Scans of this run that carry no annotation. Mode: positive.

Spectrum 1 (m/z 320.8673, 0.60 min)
{"mass_to_charge": [94.963,94.966,98.061,122.925,222.096,236.905,283.775], "RelativeIntensity": [6,8,5,100,6,12,6]}

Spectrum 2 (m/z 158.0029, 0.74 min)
{"mass_to_charge": [55.935,58.066,72.081,72.937,78.997,88.968,90.948,95.085,97.008,97.065,98.096,106.992,111.968,112.076,113.964,114.091,115.964,117.991,125.003,125.961,128.951,131.082,131.118,131.975,135.946,140.071,141.959,146.962,158.003], "RelativeIntensity": [7,4,5,5,22,2,4,2,46,4,3,100,4,3,30,3,2,4,93,2,9,9,3,9,4,2,3,4,3]}

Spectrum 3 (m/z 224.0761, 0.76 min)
{"mass_to_charge": [73.029,89.060,93.070,98.956,113.964,116.966,136.931,137.965,141.959,141.986,142.982,143.982,144.961,144.979,144.998,154.942,155.975,156.983,156.998,171.013,172.013,172.952,172.993,173.029,177.957,182.963,184.970,197.030,198.049,199.045,200.048,200.973,201.024,201.061,202.063,224.076], "RelativeIntensity": [8,3,3,3,7,22,3,6,6,3,51,3,11,4,18,8,16,5,4,53,3,11,7,12,6,3,6,4,3,67,5,10,9,100,7,3]}

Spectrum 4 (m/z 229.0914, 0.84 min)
{"mass_to_charge": [90.948,113.964,116.966,128.951,129.955,141.959,142.982,144.998,146.962,152.978,155.975,156.998,159.969,170.914,171.013,174.985,177.957,185.006,188.926,193.931,199.045,200.973,201.024,201.061,203.017,206.892,206.918], "RelativeIntensity": [7,25,15,36,7,9,58,17,12,7,9,11,10,19,48,12,10,10,14,19,68,12,14,100,12,15,7]}

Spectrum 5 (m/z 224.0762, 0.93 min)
{"mass_to_charge": [73.029,93.070,98.956,116.966,130.982,142.982,144.961,144.998,154.942,155.975,156.983,156.998,171.013,172.013,172.953,172.993,173.011,173.029,177.957,197.029,198.049,199.045,200.045,200.064,200.973,201.024,201.061,202.061,203.057,224.076], "RelativeIntensity": [3,4,3,13,3,56,5,17,3,5,2,10,53,4,3,4,2,6,3,3,2,68,6,2,3,4,100,10,4,4]}

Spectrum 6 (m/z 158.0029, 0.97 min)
{"mass_to_charge": [55.935,56.943,70.958,72.081,72.937,78.997,88.968,90.947,90.977,95.086,97.008,97.065,98.096,98.976,102.092,106.992,107.951,111.969,112.076,113.060,113.964,125.003,125.961,128.951,131.118,131.975,135.946,140.108,141.959,146.962], "RelativeIntensity": [13,3,3,4,13,27,6,8,7,3,41,3,3,2,2,100,5,10,7,2,74,86,2,28,3,15,5,3,8,8]}

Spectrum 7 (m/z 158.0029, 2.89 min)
{"mass_to_charge": [55.935,70.958,71.930,72.081,72.937,73.945,78.997,88.968,89.940,90.948,90.977,95.086,97.008,97.065,98.096,105.935,106.992,107.951,111.968,112.076,113.964,114.972,117.935,125.003,125.961,128.951,131.974,135.946,141.959,146.962,153.956,158.003], "RelativeIntensity": [56,6,2,6,13,4,21,16,3,12,10,3,43,2,3,3,100,17,3,3,23,4,3,94,8,84,7,35,3,23,10,4]}

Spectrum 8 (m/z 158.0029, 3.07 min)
{"mass_to_charge": [55.935,70.065,70.958,71.930,72.081,72.937,73.945,78.997,88.968,89.940,90.948,90.977,95.086,97.008,97.065,98.097,105.935,106.992,107.950,111.968,112.076,113.964,114.972,117.935,125.003,125.961,128.951,130.008,131.118,131.975,135.946,141.091,141.139,146.962,153.956,158.003], "RelativeIntensity": [54,2,8,2,8,12,4,27,15,5,14,15,3,44,6,4,3,100,17,3,3,17,3,3,96,10,79,2,3,6,38,2,2,20,9,4]}

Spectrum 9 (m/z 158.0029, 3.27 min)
{"mass_to_charge": [55.935,70.958,72.081,72.937,73.945,78.997,88.968,89.940,90.948,90.977,95.085,97.008,97.065,98.096,105.935,106.992,107.951,112.076,113.964,125.003,125.961,128.951,131.118,131.975,135.946,146.962,153.956,158.003], "RelativeIntensity": [42,5,8,11,3,20,9,3,9,25,3,39,3,5,3,100,13,2,17,86,7,63,3,6,29,14,7,3]}

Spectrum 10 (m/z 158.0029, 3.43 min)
{"mass_to_charge": [55.935,70.065,70.958,71.930,72.081,72.937,73.945,78.997,88.968,89.940,90.948,90.977,97.008,97.065,98.097,105.935,106.992,107.951,111.969,112.076,113.964,117.935,125.003,125.961,128.951,131.118,131.975,135.946,146.962,153.956,158.003], "RelativeIntensity": [45,3,4,2,7,9,3,20,12,3,9,23,38,4,5,3,96,9,2,3,17,3,100,8,60,3,5,28,17,8,2]}

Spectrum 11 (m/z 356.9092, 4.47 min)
{"mass_to_charge": [54.085,66.025,67.927,89.060,90.977,176.945,220.935,288.922], "RelativeIntensity": [6,5,6,6,100,7,54,22]}

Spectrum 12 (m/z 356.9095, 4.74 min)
{"mass_to_charge": [57.028,82.945,90.977,94.019,202.774,206.931,220.935,288.922], "RelativeIntensity": [4,5,100,4,5,4,75,24]}

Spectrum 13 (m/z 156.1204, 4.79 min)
{"mass_to_charge": [59.032,62.990,75.026,77.042,78.997,87.063,93.037,95.086,97.008,97.065,105.073,106.073,106.076,106.992,113.107,114.091,115.094,121.068,125.003,133.105,134.108], "RelativeIntensity": [3,3,3,8,2,13,7,2,5,2,100,5,4,13,2,2,7,3,12,30,2]}

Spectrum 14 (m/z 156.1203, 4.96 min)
{"mass_to_charge": [59.032,75.026,77.042,87.062,93.037,97.008,105.073,106.073,106.077,106.992,113.107,115.094,121.068,125.003,133.105], "RelativeIntensity": [2,3,9,14,9,3,100,5,5,9,3,6,3,7,29]}

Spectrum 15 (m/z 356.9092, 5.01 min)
{"mass_to_charge": [61.042,65.024,73.029,90.977,91.889,114.932,196.155,220.934,234.184,288.922], "RelativeIntensity": [5,5,5,100,8,5,6,56,6,20]}

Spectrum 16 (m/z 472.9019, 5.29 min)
{"mass_to_charge": [64.978,69.055,90.977,146.949,147.137,152.095,200.953,215.088,339.158,355.865,357.808], "RelativeIntensity": [100,3,11,4,4,4,81,4,5,4,4]}

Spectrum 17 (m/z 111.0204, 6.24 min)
{"mass_to_charge": [69.045,70.065,72.937,77.999,78.999,83.060,87.004,88.004,89.002,90.948,96.009,97.010,98.007], "RelativeIntensity": [4,3,5,16,2,2,100,81,32,3,7,23,11]}

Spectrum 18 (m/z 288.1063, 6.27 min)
{"mass_to_charge": [52.977,57.034,64.984,90.977,93.944,105.072,113.060,116.971,139.136,207.969,215.166,220.934,233.092,251.946], "RelativeIntensity": [5,7,5,100,6,6,7,6,17,7,6,28,8,6]}

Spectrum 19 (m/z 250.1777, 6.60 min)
{"mass_to_charge": [59.050,79.115,87.044,89.042,91.888,98.984,120.057,123.081,182.895,193.084,203.240,250.178], "RelativeIntensity": [8,5,7,6,7,16,7,8,9,15,7,100]}

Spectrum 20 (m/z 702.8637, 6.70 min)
{"mass_to_charge": [50.021,75.100,82.992,89.989,90.977,91.042,91.888,134.919,158.964,200.151,226.951,255.088,272.916,277.139,294.341,348.844,362.926,437.079,478.240,486.000,496.675,654.900], "RelativeIntensity": [3,4,3,3,61,3,6,4,55,4,100,4,4,5,4,4,7,4,4,4,5,4]}

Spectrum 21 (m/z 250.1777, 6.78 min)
{"mass_to_charge": [50.955,76.020,87.044,89.986,98.984,123.081,170.911,182.895,190.089,191.901,202.962,250.178], "RelativeIntensity": [4,6,8,5,10,6,6,11,5,6,5,100]}

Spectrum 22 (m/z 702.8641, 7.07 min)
{"mass_to_charge": [85.002,89.060,90.977,133.086,158.964,226.952,227.956,246.867,294.939,362.926,563.054,596.491], "RelativeIntensity": [2,13,43,7,55,100,3,3,4,11,3,3]}

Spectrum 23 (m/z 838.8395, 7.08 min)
{"mass_to_charge": [90.977,158.964,201.172,226.952,307.898,330.169,362.927,378.452,625.948,811.855], "RelativeIntensity": [43,53,5,100,5,6,10,6,7,6]}

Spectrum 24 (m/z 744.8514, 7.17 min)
{"mass_to_charge": [64.978,89.123,90.977,91.888,97.058,134.160,135.081,144.860,165.960,188.774,190.962,192.232,200.953,336.927,463.331,505.391,525.673,554.647,595.386,611.647], "RelativeIntensity": [61,5,11,11,7,6,6,6,6,6,7,7,100,20,8,8,8,8,8,7]}

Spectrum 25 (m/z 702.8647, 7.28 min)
{"mass_to_charge": [85.034,90.977,142.838,158.964,210.934,213.890,226.952,227.955,232.224,294.940,343.335,362.926,427.132,548.576], "RelativeIntensity": [2,48,2,58,3,2,100,3,2,4,2,11,3,3]}

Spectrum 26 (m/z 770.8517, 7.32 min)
{"mass_to_charge": [67.066,73.089,90.977,158.964,223.028,226.952,245.729,362.927,384.909,386.336,430.914,507.446,517.897,535.720,571.110], "RelativeIntensity": [4,4,75,75,4,100,4,8,5,4,5,5,5,5,4]}

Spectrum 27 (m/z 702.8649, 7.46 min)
{"mass_to_charge": [90.977,103.030,158.964,162.163,197.961,226.952,284.197,336.320,358.444,362.926,456.887,469.512,501.546,680.840], "RelativeIntensity": [62,2,70,3,3,100,3,3,3,8,3,2,3,3]}

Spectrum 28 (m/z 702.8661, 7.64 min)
{"mass_to_charge": [55.026,60.017,72.044,90.977,98.938,158.964,177.865,179.994,226.952,240.856,277.116,286.344,348.015,362.926,387.083,568.762], "RelativeIntensity": [3,3,3,59,3,64,4,3,100,4,3,4,4,12,4,4]}

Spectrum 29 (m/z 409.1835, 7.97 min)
{"mass_to_charge": [55.055,57.070,59.991,89.042,116.053,117.056,172.116,173.119,174.111,204.088], "RelativeIntensity": [4,34,17,3,58,2,100,8,2,16]}

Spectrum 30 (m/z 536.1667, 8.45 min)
{"mass_to_charge": [73.047,91.057,149.045,150.044,167.056,168.054,221.085,223.064,225.043,239.095,281.051,282.051,283.030,283.048,299.062,300.062,301.059,344.977,345.976,359.029,415.037,416.035], "RelativeIntensity": [19,23,37,3,39,3,8,9,6,9,26,6,6,2,100,23,6,11,3,8,7,3]}

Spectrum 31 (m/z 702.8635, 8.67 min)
{"mass_to_charge": [90.977,158.964,226.952,227.955,294.939,362.926,430.915], "RelativeIntensity": [52,60,100,3,4,12,2]}

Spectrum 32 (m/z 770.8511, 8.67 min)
{"mass_to_charge": [59.966,90.977,91.887,105.854,158.964,159.967,219.146,226.951,227.955,332.255,362.927,430.913,432.304,440.537,538.013,759.589], "RelativeIntensity": [2,50,7,2,56,3,3,100,6,2,12,4,3,3,3,3]}

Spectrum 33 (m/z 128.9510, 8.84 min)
{"mass_to_charge": [77.999,86.006,87.004,96.009,97.008,111.968,112.967,113.964], "RelativeIntensity": [20,7,100,7,2,5,3,66]}

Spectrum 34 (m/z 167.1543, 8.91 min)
{"mass_to_charge": [84.960,102.970,120.981,125.986,126.972,143.997,167.154], "RelativeIntensity": [100,13,3,5,3,4,13]}

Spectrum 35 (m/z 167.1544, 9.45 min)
{"mass_to_charge": [84.960,87.044,89.060,102.970,116.966,120.981,125.987,128.020,139.123,139.983,143.997,146.030,151.097,167.154], "RelativeIntensity": [100,2,11,12,3,3,5,4,2,3,4,3,5,33]}

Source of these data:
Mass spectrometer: Q Exactive
Study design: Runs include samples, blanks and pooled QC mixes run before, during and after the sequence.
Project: Laboratory UC Berkeley Metabolomics
MassIVE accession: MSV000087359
